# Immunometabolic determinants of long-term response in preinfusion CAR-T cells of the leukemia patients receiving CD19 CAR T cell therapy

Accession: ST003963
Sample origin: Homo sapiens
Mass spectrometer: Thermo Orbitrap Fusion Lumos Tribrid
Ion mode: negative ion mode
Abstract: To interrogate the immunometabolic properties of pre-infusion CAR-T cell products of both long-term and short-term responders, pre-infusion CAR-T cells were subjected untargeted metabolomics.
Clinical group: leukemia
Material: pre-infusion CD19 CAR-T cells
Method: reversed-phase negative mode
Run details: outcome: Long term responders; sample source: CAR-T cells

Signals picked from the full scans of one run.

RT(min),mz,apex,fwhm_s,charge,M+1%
1.87,135.0508,8.1e4,186,-,-
1.87,309.8799,5.1e4,12,-,-
1.88,135.9022,1.9e5,17,-,-
1.88,261.8511,1.6e5,16,-,-
1.89,197.9035,1.8e5,14,-,-
1.89,161.8501,1.1e5,13,-,-
1.90,420.8416,1.1e5,13,1,14
1.90,129.0196,8.3e4,27,-,-
1.90,239.9032,8.1e4,15,-,-
1.90,328.0590,7.0e4,6,-,-
1.90,371.9013,5.1e4,14,-,-
1.90,410.8128,5.0e4,12,-,-
1.90,513.9447,5.0e4,10,-,-
1.91,112.9994,2.3e5,7,-,-
1.91,241.8923,2.0e5,17,-,-
1.91,114.9343,1.8e5,10,-,-
1.91,187.8738,7.9e4,13,-,-
1.91,147.0301,7.3e4,6,-,-
1.91,101.9412,5.3e4,42,-,-
1.92,342.8253,6.4e4,14,-,-
1.93,227.8945,1.9e5,14,-,-
1.93,192.9293,8.8e4,27,-,-
1.93,146.9236,7.5e4,17,-,-
1.93,229.8745,5.7e4,13,-,-
1.94,209.8336,3.3e5,13,-,-
1.94,352.8540,2.4e5,14,-,-
1.94,219.8457,9.8e4,17,-,-
1.94,219.8627,9.0e4,13,-,-
1.94,102.9489,5.5e4,19,-,-
1.94,203.8431,5.2e4,12,-,-
1.95,233.9310,1.3e5,18,-,-
1.95,309.8568,5.4e4,13,-,-
1.96,307.8563,1.2e5,14,-,-
1.97,173.9264,1.2e5,15,-,-
1.98,118.9272,1.2e5,10,-,-
1.98,129.9365,9.7e4,8,-,-
1.98,163.8977,8.6e4,14,-,-
1.98,119.9077,8.2e4,14,-,-
1.98,221.8425,5.5e4,17,-,-
1.99,114.0274,2.8e5,2,-,-
1.99,115.9209,2.1e5,11,1,9
1.99,153.8689,8.1e4,15,-,-
1.99,506.8725,6.9e4,3,-,-
1.99,350.9053,6.5e4,5,-,-
1.99,201.3518,6.1e4,11,-,-
1.99,155.8661,5.7e4,2,-,-
2.00,112.0153,1.9e5,2,-,-
2.00,294.9644,1.5e5,4,-,-
2.00,274.9861,6.6e4,11,-,-
2.00,349.8976,5.3e4,12,-,-
2.01,285.9308,1.9e5,10,-,-
2.01,285.0149,1.8e5,11,-,-
2.01,271.9546,7.9e4,11,-,-
2.01,151.9640,5.8e4,9,-,-
2.01,178.2939,5.3e4,3,-,-
2.02,165.9877,2.5e5,10,-,-
2.02,487.9736,2.1e5,8,1,29
2.02,345.9342,2.0e5,10,-,-
2.02,247.9570,1.9e5,8,-,-
2.02,543.0934,6.1e4,5,-,-
2.03,496.9213,3.7e5,8,1,36
2.03,217.0272,3.5e5,8,1,8
2.03,249.9726,3.3e5,10,-,-
2.03,316.9527,3.0e5,9,1,10
2.03,442.0145,2.9e5,7,1,12
2.03,115.9211,2.5e5,7,-,-
2.03,662.0446,2.2e5,7,1,29
2.03,176.0286,2.0e5,7,-,-
2.03,684.0262,2.0e5,7,1,37
2.03,518.9030,1.9e5,9,-,-
2.03,202.4729,1.8e5,8,-,-
2.03,447.0179,1.7e5,7,1,18
2.03,151.0556,1.7e5,7,-,-
2.03,132.0386,1.5e5,7,-,-
2.03,144.9906,1.5e5,7,-,-
2.03,631.1147,1.4e5,6,1,22
2.03,457.0124,1.3e5,6,-,-
2.03,265.9675,1.3e5,10,-,-
2.03,292.0136,1.3e5,7,-,-
2.03,412.0738,1.3e5,7,-,-
2.03,253.0041,1.2e5,10,-,-
2.03,457.0443,1.2e5,7,-,-
2.03,189.9809,1.1e5,7,-,-
2.03,136.8921,1.1e5,10,-,-
2.03,543.9351,1.1e5,7,-,-
2.03,400.0197,1.1e5,7,-,-
2.03,470.4656,1.1e5,6,2,38
2.03,111.0090,1.1e5,2,-,-
2.03,541.9868,1.1e5,7,1,36
2.03,468.9999,1.0e5,7,-,-
2.03,277.9680,9.4e4,9,-,-
2.03,563.9684,8.8e4,8,1,30
2.03,594.8985,8.5e4,7,1,26
2.03,103.9206,8.4e4,10,-,-
2.03,315.0047,8.4e4,9,-,-
2.03,565.9166,8.4e4,7,1,38
2.03,422.0018,8.3e4,7,-,-
2.03,133.9978,7.7e4,10,-,-
2.03,499.9296,7.4e4,7,1,22
2.03,532.8980,7.3e4,8,-,-
2.03,463.9961,7.2e4,7,-,-
2.03,204.9740,6.9e4,10,-,-
2.03,534.9873,6.3e4,7,-,-
2.03,429.0449,6.3e4,7,-,-
2.03,231.9625,6.2e4,6,-,-
2.03,715.9617,5.6e4,7,-,-
2.03,337.9860,5.5e4,7,-,-
2.03,533.0388,5.3e4,7,-,-
2.04,202.0613,3.9e5,10,-,-
2.04,112.9996,2.4e5,6,-,-
2.04,443.0033,2.0e5,7,-,-
2.04,263.0330,1.6e5,9,-,-
2.04,202.0995,1.6e5,9,-,-
2.04,692.9739,1.6e5,7,1,50
2.04,292.9563,1.1e5,10,-,-
2.04,133.0449,8.1e4,6,-,-
2.04,481.9631,5.2e4,7,-,-
2.05,296.9705,8.2e4,8,-,-
2.05,187.9730,6.9e4,8,-,-
2.05,194.6707,6.4e4,6,-,-
2.05,706.0079,6.0e4,7,1,49
2.05,160.9850,5.6e4,10,-,-
2.05,186.9861,5.0e4,6,-,-
2.05,337.9525,5.0e4,9,-,-
2.06,202.0932,3.7e5,14,-,-
2.06,291.9673,2.3e5,10,-,-
2.06,363.0359,2.3e5,8,1,14
2.06,195.0592,1.8e5,6,-,-
2.06,289.9682,1.4e5,10,1,18
2.06,161.9929,1.0e5,9,-,-
2.06,202.0451,1.0e5,7,-,-
2.06,202.1130,8.4e4,4,-,-
2.06,435.0151,6.7e4,6,-,-
2.06,467.9970,5.8e4,7,-,-
2.06,266.0342,5.6e4,6,-,-
2.06,640.0623,5.4e4,6,-,-
2.07,195.0351,3.7e5,7,-,-
2.07,202.0580,2.7e5,3,-,-
2.07,111.0091,1.7e5,5,-,-
2.07,409.0550,1.6e5,6,1,17
2.07,202.4758,1.4e5,6,3,50
2.07,202.0484,1.1e5,10,-,-
2.07,159.9772,1.0e5,9,-,-
2.07,131.0353,1.0e5,17,-,-
2.07,122.8944,9.5e4,24,-,-
2.07,714.9561,9.4e4,7,-,-
2.07,115.0313,9.0e4,7,-,-
2.07,201.0718,6.4e4,8,-,-
2.07,284.9414,6.0e4,8,-,-
2.07,256.9726,5.7e4,9,-,-
2.07,149.9928,5.5e4,9,-,-
2.07,221.9773,5.4e4,9,-,-
2.07,201.9993,1.0e5,4,-,-
2.07,426.0234,9.9e4,12,-,-
2.07,451.9853,6.0e4,4,-,-
2.07,248.9648,5.9e4,8,-,-
2.07,440.0155,5.0e4,7,-,-
2.08,439.9847,3.4e5,6,1,16
2.08,195.0542,2.9e5,8,-,-
2.08,177.0349,2.8e5,7,-,-
2.08,295.9670,9.6e4,10,-,-
2.08,461.9668,9.2e4,7,1,22
2.08,513.0055,6.9e4,7,-,-
2.08,195.4196,6.0e4,10,-,-
2.09,361.9503,2.3e5,12,-,-
2.09,202.1056,9.2e4,10,-,-
2.09,239.9437,7.3e4,10,-,-
2.09,201.3526,7.0e4,4,-,-
2.09,519.9087,6.3e4,9,1,24
2.10,201.6824,1.6e5,5,-,-
2.10,393.8879,1.4e5,11,1,21
2.10,201.6863,1.2e5,10,-,-
2.10,178.2918,6.3e4,4,-,-
2.11,319.9106,1.1e5,9,-,-
2.11,321.9076,6.8e4,9,-,-
2.12,294.9646,1.3e5,4,-,-
2.13,289.9374,2.3e5,8,-,-
2.13,438.8852,1.1e5,8,1,26
2.13,118.9271,1.1e5,11,-,-
2.13,202.1106,7.6e4,10,-,-
2.14,153.8690,7.8e4,7,-,-
2.14,506.8723,7.3e4,8,-,-
2.15,255.8226,1.3e5,5,-,-
2.16,115.9209,1.9e5,32,1,10
2.16,257.8195,1.2e5,7,-,-
2.17,114.9342,1.6e5,70,-,-
2.17,129.9366,9.3e4,6,1,14
2.17,221.8425,6.0e4,32,-,-
2.18,125.8734,2.5e5,3,-,-
2.18,173.9264,1.2e5,33,-,-
2.18,119.9077,8.0e4,33,-,-
2.18,163.8977,8.0e4,33,-,-
2.19,162.8394,1.6e5,32,-,-
2.21,127.0151,1.2e5,123,-,-
2.21,180.8999,9.9e4,32,-,-
2.21,219.8456,8.4e4,33,-,-
2.22,125.8734,2.8e5,2,-,-
2.22,160.8423,1.7e5,32,-,-
2.22,136.9100,6.0e4,33,-,-
2.23,209.8335,2.3e5,30,-,-
